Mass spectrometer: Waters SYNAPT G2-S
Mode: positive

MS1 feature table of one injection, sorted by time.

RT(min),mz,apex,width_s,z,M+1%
1.87,141.928,1.2e2,15,-,-
1.91,284.294,2.1e2,18,-,-
1.91,207.982,1.5e2,29,-,-
1.91,133.058,1.3e2,19,-,-
1.91,183.106,1.1e2,11,-,-
1.91,90.969,9.1e1,11,-,-
1.94,281.098,2.0e2,8,-,-
1.96,168.949,1.3e2,13,-,-
1.96,199.176,1.2e2,11,-,-
1.96,160.961,1.1e2,5,-,-
1.96,89.933,9.3e1,16,-,-
1.98,170.092,2.2e2,8,-,-
1.98,177.944,1.7e2,54,-,-
1.98,131.944,1.2e2,9,-,-
1.98,236.936,9.2e1,11,-,-
2.00,143.954,2.1e2,11,-,-
2.00,301.860,2.0e2,5,-,-
2.00,162.933,1.2e2,18,-,-
2.00,120.004,1.1e2,25,-,-
2.02,138.966,2.9e2,10,-,-
2.02,174.145,2.5e2,8,-,-
2.02,209.979,1.7e2,22,-,-
2.02,179.103,8.2e1,12,-,-
2.04,172.970,2.6e2,11,-,-
2.04,142.962,1.4e2,10,-,-
2.05,138.960,2.4e2,37,-,-
2.05,213.887,2.0e2,5,-,-
2.05,219.934,1.9e2,54,-,-
2.05,140.063,1.5e2,14,-,-
2.05,228.872,1.0e2,8,-,-
2.07,183.108,4.6e2,12,-,-
2.07,177.122,1.6e2,7,-,-
2.07,114.965,1.5e2,23,-,-
2.09,149.018,3.1e2,6,-,-
2.09,96.965,2.0e2,13,-,-
2.09,187.121,1.8e2,11,-,-
2.09,171.924,9.2e1,17,-,-
2.14,293.110,1.9e2,7,-,-
2.14,105.026,1.8e2,11,-,-
2.14,384.271,1.6e2,17,-,-
